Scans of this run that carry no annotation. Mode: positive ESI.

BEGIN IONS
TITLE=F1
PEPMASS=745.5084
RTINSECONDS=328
143.104 7
177.111 11
267.158 8
301.183 7
403.321 7
418.413 8
492.158 7
627.415 8
741.505 21
742.427 15
742.522 21
742.547 20
743.480 40
745.507 999
END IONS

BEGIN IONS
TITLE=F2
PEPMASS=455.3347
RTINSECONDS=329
123.110 16
133.099 11
217.195 10
255.208 13
395.330 11
407.329 12
419.337 14
435.334 11
437.342 102
438.341 24
439.357 10
452.325 11
453.336 39
455.335 999
END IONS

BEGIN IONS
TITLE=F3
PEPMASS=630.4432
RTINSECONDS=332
81.024 149
117.087 496
157.098 251
175.129 296
186.121 999
215.143 597
233.172 255
273.186 197
447.292 160
503.319 167
563.378 173
621.428 245
627.444 438
628.450 228
END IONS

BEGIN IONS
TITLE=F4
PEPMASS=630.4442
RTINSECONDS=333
81.024 258
117.086 590
157.099 243
175.129 516
186.122 999
215.143 427
233.173 287
244.165 280
273.182 208
291.216 155
389.256 152
447.292 300
505.338 252
627.449 494
END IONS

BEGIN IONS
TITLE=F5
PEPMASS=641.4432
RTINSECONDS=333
89.056 19
157.104 21
175.139 21
277.105 23
305.157 34
447.296 20
637.514 27
638.413 35
638.449 30
638.505 39
639.377 36
639.452 85
639.530 23
641.444 999
END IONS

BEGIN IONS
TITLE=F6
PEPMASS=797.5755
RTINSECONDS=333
201.163 34
337.103 103
453.352 30
465.367 37
486.339 46
625.473 32
793.491 42
794.005 36
794.435 38
794.514 55
794.602 32
795.543 368
795.995 30
797.574 999
END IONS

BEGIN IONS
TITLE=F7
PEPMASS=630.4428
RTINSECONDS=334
81.025 362
115.072 450
117.085 655
157.099 413
175.133 538
185.113 346
186.122 999
215.143 575
233.173 426
244.164 424
389.252 380
425.380 439
627.450 716
628.448 461
END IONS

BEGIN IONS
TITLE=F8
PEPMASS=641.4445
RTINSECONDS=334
117.087 30
157.117 42
175.132 21
186.124 22
305.144 21
387.240 26
638.416 32
638.482 21
638.920 27
638.945 37
639.387 24
639.441 85
639.524 29
641.442 999
END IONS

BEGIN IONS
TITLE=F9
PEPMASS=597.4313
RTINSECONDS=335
133.082 41
177.108 24
259.205 19
261.129 36
278.214 25
375.707 22
421.346 42
425.343 22
577.490 23
594.393 20
594.439 25
595.345 135
595.854 20
597.432 999
END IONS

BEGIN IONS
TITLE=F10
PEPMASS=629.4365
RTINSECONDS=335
81.023 422
115.070 644
117.087 442
185.113 852
186.122 677
214.138 375
215.144 691
243.157 345
244.166 483
272.182 406
273.189 322
626.417 372
626.456 379
627.432 999
END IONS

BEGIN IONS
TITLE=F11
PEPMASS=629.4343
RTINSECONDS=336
115.069 610
117.084 334
185.114 894
186.120 305
214.138 330
215.138 276
233.172 407
387.224 265
445.275 294
447.290 309
503.316 276
561.355 287
626.409 509
627.431 999
END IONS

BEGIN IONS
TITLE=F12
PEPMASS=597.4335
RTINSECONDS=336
133.077 34
147.116 30
261.252 17
298.240 17
311.154 20
425.280 17
439.348 18
455.373 20
559.468 32
594.479 54
595.345 501
595.404 87
595.449 60
597.435 999
END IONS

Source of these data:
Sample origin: Homo sapiens
Acquired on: maXis
Clinical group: healthy
Material: skin
Title: DrugMetabolism
Accession: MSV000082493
